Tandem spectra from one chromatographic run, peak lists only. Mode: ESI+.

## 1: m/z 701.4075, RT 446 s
high (>50%): 701.4080 | mid (15-50%): 315.1051 409.2928 | low (<15%): 169.0463 184.0735 187.0581 211.1317 239.1635 316.1107 333.1189 410.2967 503.2476 504.2507 531.2787 532.2855 555.3509 556.3514 557.3591

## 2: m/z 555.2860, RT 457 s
high (>50%): 555.2856 | low (<15%): 72.0814 176.0798 184.0763 199.1397 260.1655 297.2424 313.2759 345.1623 346.1657 407.2785 409.3443 462.2656 481.2648 483.2679 484.2777 553.3354 553.4426

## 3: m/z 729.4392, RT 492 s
high (>50%): 729.4401 | mid (15-50%): 184.0730 315.1043 437.3239 | low (<15%): 169.0475 185.0774 239.1620 240.1672 316.1053 333.1119 407.2846 438.3276 503.2505 531.2792 532.2870 583.3839 584.3853 589.5166

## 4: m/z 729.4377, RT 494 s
high (>50%): 729.4391 | mid (15-50%): 315.1051 437.3246 | low (<15%): 184.0729 185.0772 239.1613 240.1692 316.1104 333.1206 385.2208 438.3301 503.2493 531.2758 532.2816 560.3163 583.3814 584.3841 727.3174

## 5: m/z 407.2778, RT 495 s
high (>50%): 407.2761 | low (<15%): 119.0859 141.0705 146.0810 149.0222 150.0287 169.1038 184.0767 210.0779 211.1309 216.1805 217.1908 236.0928 237.1491 297.2423 308.2964 376.1456 391.2378

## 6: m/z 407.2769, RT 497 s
high (>50%): 407.2781 | low (<15%): 91.0552 105.0703 120.0899 135.0849 145.1018 147.0791 159.1176 161.1000 163.1487 184.0748 189.1250 210.0754 230.2027 271.2361 295.2428 308.3002 313.2550

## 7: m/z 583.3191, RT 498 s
high (>50%): 583.3156 | low (<15%): 180.0638 190.1211 236.0963 256.2647 260.1690 293.1733 322.1796 327.1540 345.1606 346.1674 469.2864 511.2966 526.9001 537.2773 564.3497 581.3023 581.3707

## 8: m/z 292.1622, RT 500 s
high (>50%): 159.0686 | low (<15%): 93.0685 146.0992 158.0610 160.0740 163.0982 173.0845 178.0770 179.0828 189.1136 190.0732 221.1320 228.1183 242.1537 255.1291 256.1510 278.1478 292.1631

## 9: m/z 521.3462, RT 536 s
high (>50%): 521.3442 | mid (15-50%): 307.1895 379.2466 | low (<15%): 165.0898 183.0998 211.0893 237.1442 260.1651 261.1681 308.1941 326.2072 351.2183 361.2319 380.2508 381.2480 519.2634 519.3357 519.3706

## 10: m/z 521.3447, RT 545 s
high (>50%): 521.3455 | mid (15-50%): 351.2156 379.2447 | low (<15%): 209.0812 211.0959 260.1674 279.1573 305.1771 352.2220 361.2334 362.2377 363.2480 380.2494 381.2589 385.2931 519.2630 519.3223 519.3722

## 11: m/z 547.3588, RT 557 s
high (>50%): 233.1129 547.3596 | mid (15-50%): 205.0810 405.2613 545.3458 | low (<15%): 105.0006 183.0994 206.0880 211.0966 234.1151 260.1606 286.1799 375.2139 376.2145 377.1823 377.2311 403.2450 406.2692

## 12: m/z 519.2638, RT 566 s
high (>50%): 519.2634 | low (<15%): 113.0954 145.1043 159.0643 163.0760 171.1429 184.0690 211.0894 223.1332 225.0826 260.1666 287.2476 307.2347 308.1020 363.6558 467.2711 517.2742 517.3835

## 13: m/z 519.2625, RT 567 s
high (>50%): 519.2612 | low (<15%): 83.0855 99.0455 116.1051 127.0598 129.1249 169.0115 235.1315 258.1509 260.1656 266.0003 269.1057 294.1914 311.2435 344.2926 498.3946 500.3056 517.3452

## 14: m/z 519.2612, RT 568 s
high (>50%): 519.2594 | low (<15%): 119.0876 123.0404 157.0825 171.1384 188.1558 205.1222 223.0981 235.2177 258.1099 260.1640 261.1674 307.1111 308.1207 364.1720 409.2844 517.3679 517.3990

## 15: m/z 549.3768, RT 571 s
high (>50%): 549.3757 | mid (15-50%): 379.2462 407.2778 | low (<15%): 167.0659 183.0655 193.1207 237.1461 260.1659 264.2730 335.2190 336.2227 361.2377 363.2513 380.2499 381.2608 408.2791 439.2384 547.3790

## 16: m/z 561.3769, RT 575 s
high (>50%): 561.3763 | mid (15-50%): 519.2614 | low (<15%): 197.0842 249.1110 286.1898 298.1803 302.1569 303.1638 305.1341 306.1353 355.9325 503.3314 520.2695 521.2670 559.3556 559.3856 559.4191 559.5222

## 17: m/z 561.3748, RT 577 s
high (>50%): 561.3781 | mid (15-50%): 519.2611 | low (<15%): 249.1075 251.1297 258.1512 284.1626 286.1785 301.1533 302.1548 303.1611 312.2028 505.3520 520.2675 521.2664 529.8925 559.3394 559.4319 559.5178

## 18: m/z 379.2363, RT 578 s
high (>50%): 251.0817 308.1514 | mid (15-50%): 153.1001 309.1562 321.1634 379.2376 | low (<15%): 135.1151 158.0881 209.0599 225.0758 233.0780 236.0701 250.0839 252.0852 253.0881 289.0819 322.1709 377.1919

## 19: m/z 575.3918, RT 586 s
high (>50%): 575.3903 | mid (15-50%): 335.2176 405.2602 433.2931 | low (<15%): 109.0992 124.0378 211.1335 263.1606 264.1630 336.2243 361.2398 362.2333 387.2457 406.2663 407.2797 434.2948 519.2608 573.4818

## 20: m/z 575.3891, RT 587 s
high (>50%): 575.3895 | mid (15-50%): 433.2911 | low (<15%): 165.0915 183.0989 211.1301 263.1618 264.1663 318.1559 335.2171 336.2200 361.2337 387.2530 405.2590 406.2643 415.2806 434.2927 519.2606 573.3781

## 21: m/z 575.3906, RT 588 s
high (>50%): 575.3918 | mid (15-50%): 433.2933 | low (<15%): 101.0725 233.1153 239.2364 260.1630 272.1608 279.1580 300.1966 335.2220 361.2345 377.1857 403.2429 405.2558 416.2902 419.1967 519.2629 573.3768

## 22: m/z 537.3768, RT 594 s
high (>50%): 497.2807 537.3773 | mid (15-50%): 349.2358 | low (<15%): 183.1012 258.1508 260.1656 282.2809 307.1087 321.2100 353.2361 363.1731 364.1718 377.2675 381.2611 382.2674 419.2351 441.2160 498.2832

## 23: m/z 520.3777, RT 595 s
high (>50%): 240.1382 | low (<15%): 183.0675 184.0751 197.0830 241.1416 260.1661

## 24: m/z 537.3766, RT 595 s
high (>50%): 497.2792 537.3760 | mid (15-50%): 258.1504 260.1666 264.2700 363.1717 364.1759 498.2844 535.3931 | low (<15%): 276.1600 282.2787 286.1809 307.1077 353.2266 377.2638 381.2610 420.2426 441.2199

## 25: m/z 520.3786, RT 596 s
high (>50%): 240.1390 | mid (15-50%): 260.1656 | low (<15%): 183.0697 197.0838 198.0892 241.1411 251.0471 261.1694 266.1559 267.1609 284.2030 347.1807 348.1858 364.1758 518.4387 518.4584

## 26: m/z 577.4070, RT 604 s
high (>50%): 577.4074 | mid (15-50%): 407.2755 | low (<15%): 237.1470 265.1756 268.1738 335.2184 336.2236 363.2514 364.2534 379.2458 390.2710 408.2778 409.2817 435.3123 519.2643 525.8968 575.4183 575.5053

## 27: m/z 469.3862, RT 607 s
high (>50%): 469.3863 | low (<15%): 142.9381 174.0570 181.0866 204.1038 232.1335 233.1387 234.1398 238.1655 260.1667 261.1662 286.1833 288.1965 300.0446 314.2096 315.2188 328.2220 467.3704

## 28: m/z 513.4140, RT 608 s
high (>50%): 258.1487 513.4139 | mid (15-50%): 276.1606 511.3971 | low (<15%): 128.0554 157.0777 158.0649 161.1359 185.0877 205.0725 233.1150 251.0478 259.1513 260.1658 274.1455 277.1682 307.1101 363.1732

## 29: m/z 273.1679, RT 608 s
high (>50%): 273.1672 | mid (15-50%): 146.0605 159.0668 175.0599 | low (<15%): 128.1070 160.0773 172.0730 176.0630 176.0839 186.0534 187.0907 188.0676 197.0722 217.1072 232.0650 271.0982 271.1933

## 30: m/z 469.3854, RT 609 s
high (>50%): 469.3857 | low (<15%): 162.0570 166.0973 204.1004 226.1240 232.1357 233.1339 259.1479 260.1654 261.1698 273.1050 279.1163 288.2017 312.9201 314.2137 328.2263 329.2335 369.1278

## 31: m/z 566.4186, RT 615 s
high (>50%): 286.1795 | mid (15-50%): 287.1834 304.1912 | low (<15%): 260.1674 282.2785 288.1938 289.2009 290.1230 299.3051 305.1953 310.3105 566.4205

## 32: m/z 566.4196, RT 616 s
high (>50%): 286.1791 | mid (15-50%): 260.1636 282.2785 287.1854 288.1940 304.1901 310.3118 | low (<15%): 281.2967 283.2791 284.1653 289.1972 299.3044 305.1905 306.1961 309.3279 311.3143 327.3365 566.4174

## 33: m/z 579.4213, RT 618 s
high (>50%): 579.4222 | mid (15-50%): 409.2927 | low (<15%): 150.0911 163.1098 192.1381 211.1287 216.1036 218.1185 262.1079 264.1224 265.1281 302.1773 363.2531 381.2614 391.2818 410.2968 437.3310 577.4120

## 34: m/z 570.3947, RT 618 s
high (>50%): 260.1641 | mid (15-50%): 288.1941 | low (<15%): 153.1284 159.0696 175.0628 184.0766 227.2032 259.1593 261.1683 269.1737 284.1674 286.1813 289.1994 292.1703 303.1472 309.2784 313.2008 568.4486

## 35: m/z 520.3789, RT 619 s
high (>50%): 260.1642 | mid (15-50%): 261.1679 268.1691 | low (<15%): 240.1380 258.1493 262.1726 269.1734

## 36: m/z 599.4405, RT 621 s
high (>50%): 269.1635 599.4406 | mid (15-50%): 313.2738 | low (<15%): 183.0711 264.1205 268.1707 270.1684 271.1764 287.1748 288.1824 314.2780 343.2026 361.2124 362.2171 490.3111 525.8955 526.8876 597.4531

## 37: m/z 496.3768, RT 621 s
high (>50%): 240.1382 | mid (15-50%): 241.1418 260.1649 | low (<15%): 183.0674 184.0759 197.0846 198.0863 242.1518 258.1498 261.1668 284.1622

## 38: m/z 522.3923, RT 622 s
high (>50%): 240.1374 | mid (15-50%): 241.1409 258.1483 260.1638 | low (<15%): 183.0681 184.0746 197.0841 242.1512 259.1524 261.1674 268.1701 284.1658

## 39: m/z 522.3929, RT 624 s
high (>50%): 240.1375 260.1634 | mid (15-50%): 241.1420 258.1475 | low (<15%): 183.0662 184.0763 197.0830 242.1524 259.1521 261.1672

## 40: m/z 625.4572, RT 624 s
high (>50%): 269.1642 625.4562 | mid (15-50%): 361.2095 | low (<15%): 210.7927 247.2425 270.1680 270.1930 271.1714 287.1741 339.2906 340.2950 343.2012 362.2129 363.2203 523.9010 525.8921 543.9083 623.4450

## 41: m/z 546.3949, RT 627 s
high (>50%): 260.1650 | mid (15-50%): 261.1686 268.1695 284.1650 | low (<15%): 159.0675 184.0745 262.1696 269.1739 285.1682 294.1871 546.3942

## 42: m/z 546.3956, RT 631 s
high (>50%): 266.1555 | mid (15-50%): 197.0833 260.1627 268.1711 294.1841 | low (<15%): 74.0972 119.0873 160.0733 196.0752 198.0918 205.1174 267.1599 269.1719 284.1643 286.1804 287.1828 314.2130 546.3927

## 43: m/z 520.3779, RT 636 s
high (>50%): 258.1489 | mid (15-50%): 259.1501 260.1628 | low (<15%): 118.0843 125.0860 149.1348 159.0674 188.0713 211.0944 240.1391 242.1525 242.2440 261.1667 284.1646 415.2553 518.3328 518.3811 520.3762

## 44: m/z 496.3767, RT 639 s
high (>50%): 260.1634 | mid (15-50%): 232.1323 261.1671 | low (<15%): 233.1365

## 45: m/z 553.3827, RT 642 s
high (>50%): 313.1772 553.3817 | low (<15%): 263.1940 286.1816 314.1802 315.1775 551.6252

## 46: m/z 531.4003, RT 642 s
high (>50%): 104.9989 | mid (15-50%): 85.1012 345.2050 | low (<15%): 71.0848 97.1004 99.1176 106.0025 106.9951 113.1303 114.1336 123.0101 157.0675 159.0106 177.0204 273.1844 292.2018 346.2103 363.2178

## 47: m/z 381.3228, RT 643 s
high (>50%): 381.3203 | low (<15%): 125.1152 158.0872 159.0914 171.0911 254.2890 361.2862

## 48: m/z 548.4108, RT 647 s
high (>50%): 286.1807 | mid (15-50%): 287.1833 | low (<15%): 174.0560 260.1665 288.1873 548.4106

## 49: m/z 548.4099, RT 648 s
high (>50%): 286.1791 | mid (15-50%): 260.1646 287.1832 | low (<15%): 159.0681 162.0536 202.0856 261.1703 268.1726 284.1623 288.1938 289.1979 314.2071 546.4093 548.4077

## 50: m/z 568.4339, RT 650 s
high (>50%): 286.1797 | mid (15-50%): 287.1832 304.1917 568.4345 | low (<15%): 198.0921 264.2688 265.2712 282.2799 305.1963

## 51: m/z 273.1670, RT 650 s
high (>50%): 273.1674 | low (<15%): 131.0872 132.1022 145.0928 148.0890 159.0685 173.0856 175.0650 186.0538 187.0600 256.1278

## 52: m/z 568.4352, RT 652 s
high (>50%): 286.1790 | mid (15-50%): 287.1841 304.1857 | low (<15%): 101.0685 240.1437 260.1630 264.2697 265.2665 274.1380 281.2969 282.2820 283.2823 284.1640 288.1851 289.2014 305.1992 566.6186 568.4357

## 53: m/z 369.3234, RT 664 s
high (>50%): 369.3245 | low (<15%): 60.0834 142.9535 146.0549 171.0907 172.1026 179.0687 182.0974 285.8994 287.8950 313.9062 326.9151 331.0155 331.9121 340.7762 341.3024 341.9130 343.9135

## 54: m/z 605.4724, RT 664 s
high (>50%): 605.4714 | mid (15-50%): 525.8915 | low (<15%): 130.1583 159.1146 278.2188 287.8961 313.2705 359.3700 366.1898 523.9004 526.8932 527.8929 528.9147 543.9059 544.9137 603.3807 603.4150 603.4866

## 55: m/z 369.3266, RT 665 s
high (>50%): 369.3274 | mid (15-50%): 285.8990 341.9151 | low (<15%): 62.9296 103.9570 114.0951 158.0862 185.9636 287.8961 331.9159 333.9164 343.9101 352.3154

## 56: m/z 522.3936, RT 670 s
high (>50%): 258.1479 | mid (15-50%): 259.1522 | low (<15%): 212.1075 260.1658 284.1623 285.1689 286.1761

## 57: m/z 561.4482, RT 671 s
high (>50%): 561.4476 | mid (15-50%): 300.1947 | low (<15%): 105.0012 123.1133 182.0425 223.0973 279.1550 282.2791 285.1631 285.2456 300.2887 301.2043 344.3322 500.9389 519.2623 520.2679 559.4257 559.5104

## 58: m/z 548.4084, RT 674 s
high (>50%): 286.1791 | mid (15-50%): 287.1819 | low (<15%): 159.0672 284.1671 288.1848 497.7799 546.4223 548.4108

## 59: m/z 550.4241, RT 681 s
high (>50%): 286.1797 288.1947 | mid (15-50%): 287.1826 | low (<15%): 162.0550 202.0899 268.1689 269.1703 270.1836 289.1994 550.4286

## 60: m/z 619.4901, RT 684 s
high (>50%): 619.4926 | low (<15%): 151.1026 175.1468 222.1607 264.2680 271.1473 274.9343 354.9418 356.2213 389.1897 420.1990 458.2517 537.2966 558.0099 599.3207 617.4055 617.9062

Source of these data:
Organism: Pseudomonas aeruginosa
Instrument: impact
Study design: Pseudomonas aeruginosa PAO1 was grown statically for 72 h in nine artificial sputum media formulations and LB to compare secondary metabolite production. Each medium had growth wells and cell-free control wells. A follow-up compared SCFM1 with SCFM1 plus porcine gastric mucin.
Medium: Winstanley artificial sputum medium
Porcine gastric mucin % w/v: 0.5
Time: 72 h
Strain: PAO1
Setting: static 24-well plate, 37 C
Dataset: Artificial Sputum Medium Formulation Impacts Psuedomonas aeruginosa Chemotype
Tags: artificial sputum medium, ASM, Biofilm
